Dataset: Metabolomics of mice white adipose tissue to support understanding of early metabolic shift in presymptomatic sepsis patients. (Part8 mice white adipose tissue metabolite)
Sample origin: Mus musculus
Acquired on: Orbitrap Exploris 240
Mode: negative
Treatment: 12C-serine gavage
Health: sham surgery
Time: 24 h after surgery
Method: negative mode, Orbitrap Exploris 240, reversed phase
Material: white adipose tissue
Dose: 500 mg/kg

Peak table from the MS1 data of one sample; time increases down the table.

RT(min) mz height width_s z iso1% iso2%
2.00 203.844 4.6e4 14 - - -
2.00 216.870 4.0e4 14 - - -
2.02 259.816 3.5e4 39 - - -
2.03 177.957 2.7e4 23 - - -
2.04 145.881 6.6e4 32 - - -
2.04 211.918 4.4e4 29 - - -
2.10 157.968 1.2e5 3 - - -
2.10 262.909 9.8e4 5 - - -
2.10 155.952 7.4e4 2 - - -
2.10 260.909 7.0e4 5 - - -
2.10 169.899 6.8e4 5 - - -
2.10 99.926 6.4e4 3 - - -
2.10 188.949 5.4e4 4 - - -
2.10 256.911 5.2e4 5 - - -
2.10 179.928 5.0e4 5 - - -
2.10 264.912 4.2e4 4 - - -
2.10 229.952 3.8e4 3 - - -
2.10 350.875 3.2e4 5 - - -
2.10 169.952 2.8e4 2 - - -
2.10 379.898 2.6e4 2 - - -
2.11 187.042 1.3e5 3 - - -
2.11 233.947 1.3e5 5 - - -
2.11 346.880 8.1e4 3 - - -
2.11 259.910 6.6e4 5 - - -
2.11 334.880 6.6e4 5 - - -
2.11 422.896 6.3e4 3 - - -
2.11 227.937 6.1e4 3 - - -
2.11 172.947 5.4e4 4 - - -
2.11 225.915 4.9e4 5 - - -
2.11 178.920 4.9e4 4 - - -
2.11 412.867 4.7e4 3 - - -
2.11 261.910 4.3e4 4 - - -
2.11 189.957 4.2e4 5 - - -
2.11 377.898 3.9e4 3 - - -
2.11 144.959 3.5e4 5 - - -
2.11 381.878 3.3e4 5 - - -
2.11 258.909 3.3e4 3 - - -
2.11 186.045 3.3e4 3 - - -
2.11 537.808 3.2e4 4 - - -
2.11 336.879 3.2e4 4 - - -
2.12 379.877 6.4e4 5 - - -
2.12 369.848 5.1e4 5 - - -
2.19 102.934 6.5e4 6 - - -
2.21 115.921 3.5e4 7 - - -
2.22 119.908 1.0e5 5 - - -
2.22 163.897 4.5e4 5 - - -
2.22 101.934 3.9e4 8 - - -
2.22 134.895 3.4e4 5 - - -
2.23 143.884 1.0e5 111 - - -
2.23 216.872 3.9e4 10 - - -
2.25 210.879 6.3e4 85 - - -
2.30 463.794 5.8e4 112 - - -
2.32 136.863 1.1e5 7 - - -
2.33 102.934 7.1e4 19 - - -
2.34 232.859 3.2e4 29 - - -
2.36 133.907 1.1e5 16 - - -
2.36 293.885 1.0e5 112 - - -
2.36 165.844 9.7e4 47 - - -
2.36 171.879 5.0e4 111 - - -
2.36 115.921 4.9e4 5 - - -
2.36 101.934 4.5e4 5 - - -
2.36 177.845 4.1e4 48 - - -
2.36 134.895 4.0e4 5 - - -
2.36 244.884 3.0e4 97 - - -
2.36 228.897 2.9e4 111 - - -
2.37 238.875 1.3e5 112 - - -
2.37 148.879 9.5e4 113 - - -
2.37 203.844 4.5e4 45 - - -
2.37 99.926 3.8e4 5 - - -
2.37 191.867 3.3e4 87 - - -
2.37 218.868 3.1e4 15 - - -
2.37 255.861 2.9e4 13 - - -
2.38 163.897 4.7e4 5 - - -
2.38 130.936 3.6e4 6 - - -
2.38 211.831 3.0e4 29 - - -
2.45 216.870 4.4e4 26 - - -
2.46 134.988 9.1e4 237 - - -
2.46 461.795 4.2e4 112 - - -
2.48 306.077 5.2e4 4 - - -
2.48 187.861 4.7e4 10 - - -
2.48 183.848 2.8e4 10 - - -
2.50 119.908 1.3e5 3 - - -
2.50 163.897 5.0e4 3 - - -
2.50 115.921 4.4e4 3 - - -
2.50 134.895 3.9e4 5 - - -
2.52 136.863 1.0e5 10 - - -
2.57 242.887 7.6e4 112 - - -
2.61 101.934 9.8e4 3 - - -
2.61 134.895 7.9e4 4 - - -
2.61 163.897 7.7e4 6 - - -
2.61 99.926 6.4e4 4 - - -
2.61 115.921 6.3e4 5 - - -
2.61 199.851 2.9e4 11 - - -
2.63 145.941 5.4e4 94 - - -
2.63 252.900 3.6e4 5 - - -
2.64 102.934 7.6e4 9 - - -
2.64 128.035 5.4e4 4 - - -
2.64 262.929 4.4e4 5 - - -
2.67 173.876 3.4e4 91 - - -
2.70 101.934 9.8e4 3 - - -
2.70 134.895 8.0e4 3 - - -
2.70 283.856 7.7e4 68 - - -
2.70 163.897 6.7e4 4 - - -
2.70 115.921 6.6e4 3 - - -
2.70 99.926 5.3e4 4 - - -
2.70 121.905 4.9e4 16 - - -
2.70 216.872 3.8e4 18 - - -
2.70 267.887 3.8e4 102 - - -
2.70 147.947 3.5e4 4 - - -
2.70 98.939 2.8e4 5 - - -
2.71 240.872 5.7e4 96 - - -
2.71 261.851 3.2e4 22 - - -
2.71 212.877 3.1e4 28 - - -
2.73 220.909 6.8e4 112 - - -
2.77 102.933 7.3e4 3 - - -
2.80 248.904 8.5e4 112 - - -
2.80 230.843 5.3e4 99 - - -
2.80 227.901 3.6e4 112 - - -
2.80 218.868 3.0e4 19 - - -
2.81 285.853 5.3e4 37 - - -
2.81 217.871 3.4e4 21 - - -
2.86 101.934 6.8e4 4 - - -
2.86 115.921 6.8e4 3 - - -
2.86 134.895 6.1e4 4 - - -
2.86 163.897 5.7e4 3 - - -
2.86 99.926 5.3e4 4 - - -
2.86 130.936 4.5e4 3 - - -
2.86 216.870 4.2e4 20 - - -
2.86 147.947 3.6e4 3 - - -
2.86 158.939 3.5e4 3 - - -
2.86 145.923 3.1e4 7 - - -
2.86 142.914 2.7e4 3 - - -
2.87 228.846 8.0e4 94 - - -
2.87 122.894 6.1e4 162 - - -
2.87 218.868 2.9e4 14 - - -
2.95 133.907 1.2e5 76 - - -
2.95 195.907 4.2e4 56 - - -
2.95 342.825 2.8e4 58 - - -
2.96 213.873 1.2e5 111 - - -
2.96 102.934 7.0e4 8 - - -
2.96 163.897 4.1e4 4 - - -
2.96 216.870 4.1e4 62 - - -
2.96 159.860 3.9e4 101 - - -
3.07 123.878 1.1e5 112 - - -
3.07 157.863 6.2e4 112 - - -
3.11 498.785 5.7e4 111 - - -
3.12 102.934 8.6e4 5 - - -
3.12 303.913 8.4e4 112 - - -
3.12 218.867 2.8e4 14 - - -
3.16 309.856 5.3e4 112 - - -
3.17 102.934 8.2e4 6 - - -
3.20 217.871 2.9e4 13 - - -
3.20 218.868 2.8e4 33 - - -
3.20 214.893 2.7e4 7 - - -
3.22 512.794 3.8e4 69 - - -
3.27 102.934 7.3e4 6 - - -
3.32 611.718 3.9e4 91 - - -
3.33 155.910 6.0e4 114 - - -
3.33 242.078 3.0e4 6 - - -
3.35 145.941 5.7e4 31 - - -
3.36 71.014 2.8e4 7 - - -
3.40 102.934 7.2e4 4 - - -
3.41 455.758 3.7e4 72 - - -
3.51 654.720 3.5e4 79 - - -
3.52 500.785 5.1e4 91 1 22 -
3.53 85.947 1.2e5 3 - - -
3.53 265.890 1.1e5 111 - - -
3.53 252.916 9.6e4 112 - - -
3.53 101.934 9.2e4 4 - - -
3.53 275.919 9.2e4 110 - - -
3.53 102.934 8.1e4 17 - - -
3.53 134.895 7.4e4 4 - - -
3.53 115.921 6.7e4 3 - - -
3.53 163.897 6.3e4 4 - - -
3.53 99.926 5.4e4 3 - - -
3.53 130.936 5.4e4 3 - - -
3.53 121.905 5.1e4 5 - - -
3.53 295.882 4.2e4 111 - - -
3.53 145.923 3.2e4 9 - - -
3.53 261.851 2.8e4 11 - - -
3.53 199.851 2.7e4 8 - - -
3.53 147.947 2.7e4 3 - - -
3.57 169.907 7.4e4 113 - - -
3.61 352.854 8.2e4 112 - - -
3.62 151.897 3.4e4 113 - - -
3.71 486.787 2.7e4 72 - - -
3.73 102.934 7.6e4 5 - - -
3.73 217.871 3.1e4 21 - - -
3.76 218.868 3.0e4 19 - - -
3.78 165.005 1.1e5 6 - - -
3.79 646.686 3.1e4 46 - - -
3.81 161.926 3.6e4 131 - - -
3.85 455.787 4.5e4 107 - - -
3.86 119.907 1.3e5 3 - - -
3.86 101.934 6.8e4 3 - - -
3.86 130.936 4.9e4 3 - - -
3.86 115.921 4.4e4 3 - - -
3.86 134.895 4.3e4 5 - - -
3.86 121.905 2.9e4 17 - - -
3.90 226.900 7.8e4 112 - - -
3.90 136.902 4.5e4 114 - - -
3.91 141.912 6.7e4 148 - - -
3.96 656.715 1.2e5 91 1 28 -
3.96 453.786 7.8e4 97 - - -
3.96 484.790 4.0e4 72 - - -
3.96 556.719 2.9e4 6 - - -
3.97 102.934 8.3e4 25 - - -
3.97 496.790 6.0e4 112 - - -
3.99 274.859 7.9e4 198 - - -
3.99 98.907 5.5e4 14 - - -
3.99 548.939 4.2e4 7 - - -
4.01 158.908 6.2e4 35 - - -
4.01 339.838 5.6e4 10 - - -
4.01 213.918 5.5e4 8 - - -
4.01 183.848 4.9e4 11 - - -
4.01 577.941 3.4e4 6 - - -
4.02 267.012 8.3e4 5 - - -
4.02 403.008 8.2e4 6 - - -
4.02 298.050 7.6e4 6 - - -
4.02 229.937 4.8e4 7 - - -
4.02 157.931 3.9e4 10 - - -
4.02 175.942 3.8e4 11 - - -
4.02 106.944 3.4e4 21 - - -
4.02 442.017 3.4e4 5 - - -
4.02 327.084 3.4e4 5 - - -
4.02 560.939 3.2e4 6 - - -
4.02 543.158 3.0e4 5 - - -
4.02 273.049 3.0e4 5 - - -
4.02 434.011 3.0e4 8 - - -
4.02 604.950 2.8e4 6 - - -
4.02 329.083 2.7e4 4 - - -
4.03 448.212 1.4e5 5 1 28 -
4.03 283.077 1.3e5 5 - - -
4.03 378.229 1.1e5 4 - - -
4.03 475.376 1.0e5 3 - - -
4.03 432.011 9.2e4 5 - - -
4.03 266.023 8.9e4 3 - - -
4.03 702.097 8.4e4 5 - - -
4.03 424.235 7.4e4 3 - - -
4.03 302.063 6.7e4 5 - - -
4.03 354.068 6.1e4 5 - - -
4.03 146.931 5.9e4 28 - - -
4.03 303.071 5.5e4 3 - - -
4.03 153.900 5.4e4 11 - - -
4.03 233.051 5.2e4 5 - - -
4.03 326.206 5.2e4 3 - - -
4.03 87.925 5.2e4 20 - - -
4.03 268.020 5.0e4 4 - - -
4.03 397.276 4.8e4 3 - - -
4.03 397.215 4.8e4 3 - - -
4.03 589.370 4.7e4 3 - - -
4.03 299.058 4.7e4 5 - - -
4.03 189.858 4.6e4 10 - - -
4.03 344.039 4.4e4 4 - - -
4.03 527.163 4.2e4 4 - - -
4.03 140.150 4.2e4 5 - - -
4.03 398.006 4.2e4 5 - - -
4.03 256.119 4.1e4 5 - - -
4.03 474.370 4.0e4 3 - - -
4.03 443.220 3.9e4 3 - - -
4.03 383.233 3.9e4 3 - - -
4.03 193.877 3.7e4 10 - - -
4.03 242.091 3.6e4 5 - - -
4.03 143.952 3.4e4 10 - - -
4.03 393.202 3.3e4 4 - - -
4.03 239.087 3.1e4 5 - - -
4.03 335.055 2.8e4 3 - - -
4.03 638.309 2.7e4 3 - - -
4.03 287.076 2.7e4 6 - - -
4.03 902.613 2.7e4 3 - - -
4.04 520.376 1.2e5 3 - - -
4.04 493.211 9.7e4 4 - - -
4.04 335.228 7.8e4 4 - - -
4.04 240.076 7.1e4 4 - - -
4.04 164.836 6.8e4 11 - - -
4.04 188.941 6.6e4 11 1 15 -
4.04 103.920 5.9e4 159 - - -
4.04 416.201 5.1e4 4 - - -
4.04 484.189 4.9e4 5 - - -
4.04 230.047 4.6e4 4 - - -
4.04 447.206 4.3e4 4 - - -
4.04 377.223 3.9e4 3 - - -
4.04 185.947 3.8e4 8 - - -
4.04 443.004 3.7e4 5 - - -
4.04 258.086 3.4e4 4 - - -
4.04 89.941 3.2e4 14 - - -
4.04 201.071 3.1e4 19 - - -
4.04 293.082 2.9e4 3 - - -
4.04 589.942 2.8e4 6 - - -
4.05 265.015 1.2e5 6 - - -
4.05 349.868 1.1e5 8 - - -
4.05 378.212 9.9e4 3 - - -
4.05 274.038 7.2e4 5 - - -
4.05 343.031 6.9e4 6 - - -
4.05 424.217 5.9e4 3 - - -
4.05 369.189 5.1e4 4 - - -
4.05 330.072 5.0e4 5 - - -
4.05 302.989 3.9e4 6 - - -
4.05 332.081 3.5e4 5 - - -
4.05 309.070 3.2e4 5 - - -
4.05 605.938 2.7e4 6 - - -
4.06 128.878 1.2e5 9 - - -
4.06 343.995 9.7e4 26 - - -
4.06 187.861 7.1e4 11 - - -
4.06 283.060 5.2e4 4 - - -
4.06 300.992 5.0e4 7 - - -
4.06 248.887 4.8e4 13 - - -
4.06 92.920 4.7e4 8 - - -
4.06 352.054 4.2e4 6 - - -
4.06 320.864 3.5e4 27 - - -
4.06 163.929 3.5e4 11 - - -
4.06 149.887 3.5e4 8 - - -
4.06 203.889 3.2e4 29 - - -
4.07 398.059 3.2e4 3 - - -
4.13 463.793 4.8e4 31 - - -
4.15 189.871 1.1e5 12 - - -
4.15 173.926 1.1e5 7 - - -
4.15 275.919 8.1e4 27 - - -
4.15 143.884 8.0e4 12 - - -
4.15 265.890 7.5e4 12 - - -
4.15 169.907 6.8e4 15 - - -
4.15 145.881 5.3e4 11 - - -
4.15 171.879 4.7e4 12 - - -
4.15 315.864 3.8e4 13 - - -
4.15 117.936 3.7e4 69 - - -
4.15 195.907 3.4e4 12 - - -
4.15 115.921 3.1e4 5 - - -
4.15 208.934 3.0e4 15 - - -
4.16 293.885 1.3e5 32 - - -
4.16 236.930 1.3e5 33 - - -
4.16 133.907 1.2e5 23 - - -
4.16 213.873 1.1e5 13 - - -
4.16 252.916 1.0e5 28 - - -
4.16 123.878 1.0e5 33 - - -
4.16 85.947 7.9e4 4 - - -
4.16 242.887 7.5e4 32 - - -
4.16 220.909 6.5e4 12 - - -
4.16 240.872 5.9e4 32 - - -
4.16 119.908 5.5e4 4 - - -
4.16 157.863 5.0e4 12 - - -
4.16 210.879 4.3e4 16 - - -
4.16 117.929 3.8e4 141 - - -
4.16 159.860 3.4e4 11 - - -
4.16 101.934 3.3e4 4 - - -
4.16 99.926 2.8e4 4 - - -
4.17 309.856 5.5e4 32 - - -
4.18 248.904 1.2e5 27 - - -
4.18 352.854 1.1e5 24 - - -
4.18 125.899 6.7e4 148 - - -
4.18 164.895 4.3e4 23 - - -
4.18 181.907 2.8e4 12 - - -
4.18 469.781 2.7e4 10 - - -
4.18 261.851 2.7e4 9 - - -
4.20 498.785 6.5e4 29 1 21 73
4.20 159.894 5.2e4 25 - - -
4.20 646.686 2.9e4 10 - - -
4.21 461.795 5.2e4 12 1 23 -
4.21 210.884 3.7e4 13 - - -
4.21 187.889 2.7e4 19 - - -
4.22 656.715 1.3e5 11 1 26 15
4.22 654.720 3.8e4 13 1 42 -
4.22 190.888 3.4e4 21 - - -
4.22 509.797 3.2e4 31 - - -
4.23 303.913 1.2e5 27 - - -
4.23 102.934 7.4e4 124 - - -
4.23 263.866 4.5e4 62 - - -
4.23 455.787 4.3e4 38 - - -
4.23 88.933 3.5e4 42 - - -
4.23 158.893 3.3e4 26 - - -
4.23 342.825 3.2e4 11 - - -
4.23 332.796 2.7e4 11 - - -
4.24 162.893 7.4e4 134 - - -
4.28 232.930 1.4e5 5 - - -
4.28 234.928 7.9e4 3 - - -
4.28 255.936 3.4e4 3 - - -
4.29 380.886 3.1e4 3 - - -
4.31 334.838 3.0e4 19 - - -
4.36 253.965 4.3e4 11 - - -
4.36 295.882 4.1e4 32 - - -
4.36 599.717 3.2e4 26 - - -
4.38 137.036 1.2e5 4 - - -
4.47 133.907 1.0e5 7 - - -
4.47 230.843 5.5e4 18 - - -
4.48 191.020 4.6e4 20 - - -
4.49 85.947 4.8e4 12 - - -
4.49 216.871 3.7e4 31 - - -
4.52 229.902 1.2e5 3 - - -
4.52 247.962 9.7e4 4 - - -
4.52 103.040 6.4e4 6 - - -
4.52 239.931 5.2e4 4 - - -
4.55 250.922 1.1e5 3 - - -
4.55 133.907 8.9e4 10 - - -
4.55 246.965 4.3e4 86 - - -
4.56 296.957 7.0e4 3 - - -
4.58 285.853 5.0e4 19 - - -
4.61 281.036 9.3e4 3 - - -
4.61 403.904 9.1e4 3 - - -
4.61 405.901 9.0e4 3 - - -
4.61 371.921 5.9e4 3 - - -
4.61 390.933 4.7e4 3 - - -
